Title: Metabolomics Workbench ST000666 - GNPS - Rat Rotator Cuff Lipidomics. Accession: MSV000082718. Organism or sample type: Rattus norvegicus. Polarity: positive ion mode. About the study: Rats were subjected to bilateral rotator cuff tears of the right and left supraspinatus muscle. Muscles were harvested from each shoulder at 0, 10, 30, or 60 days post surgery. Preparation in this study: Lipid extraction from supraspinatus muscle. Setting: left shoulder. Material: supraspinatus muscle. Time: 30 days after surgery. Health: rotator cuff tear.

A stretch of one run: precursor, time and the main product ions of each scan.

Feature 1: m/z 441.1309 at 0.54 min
m/z | intensité
----- | -----
441.131 | 9999
387.181 | 2724
326.209 | 1992
387.139 | 287
303.052 | 276
59.062 | 274
326.176 | 226
423.251 | 206
387.003 | 205
312.201 | 180
387.097 | 180
423.279 | 171
266.155 | 170
214.959 | 147
424.004 | 129
387.067 | 123
387.015 | 107
424.153 | 103

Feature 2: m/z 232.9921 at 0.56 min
m/z | intensité
----- | -----
228.196 | 9999
232.992 | 9618
175.147 | 6069
211.169 | 4956
193.157 | 3752
147.115 | 1141
149.132 | 718
228.224 | 651
186.108 | 428
151.111 | 385
137.054 | 184
165.162 | 151
148.888 | 143
210.183 | 114
173.133 | 103

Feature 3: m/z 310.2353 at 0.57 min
m/z | intensité
----- | -----
310.236 | 9999
250.178 | 9984
232.992 | 7934
228.196 | 4218
175.146 | 2817
193.159 | 1213
211.168 | 1174
265.184 | 787
292.226 | 743
233.077 | 664
293.185 | 579
233.158 | 553
233.191 | 553
209.095 | 524
293.213 | 455
228.216 | 438
193.175 | 269
293.226 | 248

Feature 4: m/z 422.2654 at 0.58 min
m/z | intensité
----- | -----
409.163 | 9999
387.181 | 5571
358.230 | 3320
422.266 | 2946
195.035 | 1543
404.207 | 710
267.121 | 690
342.197 | 680
409.325 | 601
409.001 | 578
404.274 | 496
343.205 | 446
409.255 | 382
409.284 | 348
358.264 | 292
358.175 | 260
409.126 | 243
369.175 | 231

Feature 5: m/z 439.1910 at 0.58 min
m/z | intensité
----- | -----
439.192 | 9999
415.214 | 9184
432.238 | 4304
409.164 | 3381
387.180 | 2890
422.266 | 2512
281.140 | 983
432.191 | 972
358.232 | 942
408.992 | 626
267.121 | 556
195.034 | 464
358.194 | 403
404.206 | 389
147.062 | 340
339.177 | 321
409.297 | 313
295.120 | 266

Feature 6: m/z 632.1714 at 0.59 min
m/z | intensité
----- | -----
439.192 | 9999
632.171 | 6806
415.214 | 4255
432.242 | 2219
409.161 | 1786
387.181 | 1308
422.266 | 907
438.197 | 843
439.254 | 662
358.227 | 622
573.162 | 521
432.194 | 442
439.118 | 395
437.816 | 317
439.370 | 310
361.143 | 302
397.204 | 287
281.138 | 272

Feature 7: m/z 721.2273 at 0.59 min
m/z | intensité
----- | -----
721.221 | 9999
632.172 | 8730
439.192 | 4499
415.213 | 1797
634.171 | 1728
438.201 | 1232
573.158 | 1078
679.180 | 1069
432.240 | 992
387.182 | 705
661.167 | 616
409.160 | 582
635.186 | 561
634.197 | 497
572.154 | 367
546.128 | 336
422.269 | 335
620.165 | 334

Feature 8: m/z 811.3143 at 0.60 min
m/z | intensité
----- | -----
721.219 | 9999
425.135 | 4641
632.170 | 2971
634.175 | 2387
617.180 | 2109
661.161 | 1568
439.196 | 1454
679.174 | 1308
415.209 | 1158
616.176 | 865
751.189 | 831
573.159 | 822
618.169 | 537
811.309 | 492
546.118 | 448
438.184 | 398
387.184 | 309
635.180 | 299

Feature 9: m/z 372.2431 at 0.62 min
m/z | intensité
----- | -----
372.245 | 9999
353.079 | 1660
356.213 | 1559
340.182 | 96
357.220 | 91
360.184 | 78
251.155 | 74

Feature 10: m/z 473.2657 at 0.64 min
m/z | intensité
----- | -----
473.266 | 9999
59.063 | 2529
453.169 | 2153
413.091 | 67

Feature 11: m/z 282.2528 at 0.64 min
m/z | intensité
----- | -----
282.255 | 9999
180.979 | 2844
210.187 | 2025
265.224 | 1865
58.069 | 1515
56.052 | 1319
223.121 | 789
208.172 | 762
139.011 | 623
240.133 | 546
258.996 | 283
248.194 | 278
55.057 | 261
149.095 | 215
84.081 | 162

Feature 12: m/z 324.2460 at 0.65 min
m/z | intensité
----- | -----
324.244 | 9999
280.182 | 1200
282.255 | 1137
175.123 | 790
282.203 | 477
210.188 | 352
282.182 | 343
282.139 | 334
277.009 | 276
265.228 | 273
240.141 | 220
282.091 | 159
248.213 | 149
150.130 | 139
282.124 | 127
209.176 | 123
258.996 | 117
59.068 | 116

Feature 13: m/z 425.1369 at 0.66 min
m/z | intensité
----- | -----
415.212 | 9999
425.136 | 9438
337.105 | 1584
346.308 | 489
415.321 | 308
281.139 | 263
295.120 | 259
415.279 | 182
161.070 | 177
221.123 | 175
337.126 | 169
414.956 | 154
59.064 | 142
397.204 | 128
415.362 | 114
346.266 | 109

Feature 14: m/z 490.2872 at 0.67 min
m/z | intensité
----- | -----
490.285 | 9999
460.268 | 3098
415.213 | 2751
425.134 | 1409
281.139 | 345
446.229 | 289
425.257 | 280
448.189 | 262
195.037 | 243
341.166 | 236
424.969 | 230
295.115 | 219
337.101 | 193
373.140 | 185
297.102 | 183
430.178 | 182
460.363 | 171
326.143 | 168

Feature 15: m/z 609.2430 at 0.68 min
m/z | intensité
----- | -----
490.286 | 9999
195.036 | 1714
609.247 | 1147
446.223 | 431
341.167 | 424
488.751 | 305
460.270 | 238
297.096 | 209
490.360 | 181
549.104 | 143
490.198 | 119

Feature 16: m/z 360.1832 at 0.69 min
m/z | intensité
----- | -----
360.184 | 9999
163.074 | 5343
59.064 | 3883
232.964 | 3192
149.059 | 2090
166.138 | 1960
214.959 | 1115
159.039 | 959
55.054 | 282

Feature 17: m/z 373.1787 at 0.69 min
m/z | intensité
----- | -----
59.063 | 9999
360.183 | 1077
373.176 | 783
360.233 | 568
357.217 | 490
360.268 | 258
214.955 | 233
277.029 | 202
232.963 | 185
289.952 | 142
163.077 | 116
361.183 | 115
297.127 | 104

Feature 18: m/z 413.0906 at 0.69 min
m/z | intensité
----- | -----
373.248 | 9999
373.177 | 2330
357.215 | 1338
413.094 | 688
360.183 | 491
360.263 | 491
372.072 | 443
276.998 | 287
275.009 | 286
293.004 | 284
289.948 | 283
373.216 | 269
357.225 | 264
357.235 | 264
232.967 | 263
373.205 | 222
360.331 | 218
341.191 | 212

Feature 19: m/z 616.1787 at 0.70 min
m/z | intensité
----- | -----
616.177 | 9999
557.163 | 2776
614.184 | 1058
498.151 | 633
555.168 | 240
543.149 | 143
497.144 | 99
598.171 | 69
601.155 | 62
496.146 | 60

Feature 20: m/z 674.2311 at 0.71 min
m/z | intensité
----- | -----
616.177 | 9999
614.183 | 2340
674.231 | 1714
557.164 | 1269
498.152 | 263
555.168 | 104

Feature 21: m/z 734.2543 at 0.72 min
m/z | intensité
----- | -----
616.177 | 9999
674.231 | 1969
672.141 | 1037
734.253 | 623
714.155 | 477
610.144 | 211
557.165 | 187
654.131 | 127
656.170 | 101

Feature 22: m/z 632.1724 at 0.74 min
m/z | intensité
----- | -----
619.184 | 9999
632.174 | 1877
560.170 | 1470
618.180 | 608
559.169 | 464
614.157 | 309
615.186 | 238
558.170 | 214
500.157 | 211
570.175 | 201
481.412 | 199
501.157 | 177
573.157 | 169
498.152 | 165
499.153 | 138
542.135 | 124

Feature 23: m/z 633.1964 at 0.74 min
m/z | intensité
----- | -----
616.177 | 9999
619.186 | 3991
560.169 | 602
571.178 | 577
557.163 | 497
498.148 | 423
615.177 | 406
573.163 | 293
614.163 | 280
618.184 | 255
570.168 | 222
559.164 | 193
542.138 | 152
572.150 | 131
555.141 | 119
558.165 | 117

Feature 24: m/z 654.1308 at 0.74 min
m/z | intensité
----- | -----
616.178 | 9999
619.183 | 1688
633.179 | 1407
557.162 | 1113
632.175 | 775
498.148 | 726
654.138 | 564
571.174 | 541
560.171 | 391
573.155 | 249
615.180 | 216
555.148 | 197
556.161 | 176
542.138 | 165
570.180 | 159
574.170 | 147
559.168 | 124
610.154 | 119

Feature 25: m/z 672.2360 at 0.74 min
m/z | intensité
----- | -----
614.182 | 9999
616.174 | 9838
654.131 | 3906
672.236 | 1892
619.184 | 1664
633.177 | 1244
610.144 | 1229
557.160 | 836
632.175 | 580
498.149 | 560
571.175 | 406
555.167 | 393
560.168 | 355
617.183 | 296
615.168 | 290
537.119 | 271
573.149 | 185
501.155 | 167

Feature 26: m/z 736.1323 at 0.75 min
m/z | intensité
----- | -----
618.180 | 9999
736.134 | 8959
614.180 | 8178
672.142 | 5488
616.175 | 4772
670.145 | 4572
617.179 | 3999
712.155 | 3742
676.235 | 2571
694.126 | 1307
672.236 | 1162
652.136 | 889
610.142 | 822
608.147 | 789
676.109 | 722
675.229 | 683
619.188 | 538
676.188 | 448

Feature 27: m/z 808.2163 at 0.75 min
m/z | intensité
----- | -----
808.212 | 9999
614.181 | 9618
618.183 | 7031
736.133 | 4174
617.181 | 2829
616.176 | 1919
672.141 | 1571
670.149 | 1305
676.234 | 1176
712.161 | 735
694.114 | 704
555.169 | 393
694.143 | 373
712.205 | 306
656.177 | 257
736.256 | 257
652.143 | 244
558.170 | 208

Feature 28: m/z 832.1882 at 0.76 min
m/z | intensité
----- | -----
616.178 | 9999
810.210 | 2381
832.188 | 1192
557.162 | 748

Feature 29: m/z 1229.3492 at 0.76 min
m/z | intensité
----- | -----
1229.356 | 9999
616.177 | 3679
832.190 | 1462
810.206 | 1143
656.170 | 382
615.174 | 214
557.164 | 175
613.176 | 173
521.145 | 109
1211.338 | 95
676.242 | 73
638.152 | 70
1225.444 | 68
594.167 | 62
614.182 | 61
614.243 | 58

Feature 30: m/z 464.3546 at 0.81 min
m/z | intensité
----- | -----
464.357 | 9999
239.149 | 3674
191.179 | 1977
195.122 | 1656
135.116 | 934
151.096 | 788
153.127 | 259
341.272 | 249
209.190 | 207
149.132 | 205
177.112 | 194
195.034 | 177
257.159 | 132
133.085 | 127
429.314 | 114
447.329 | 111
253.218 | 105
89.060 | 83
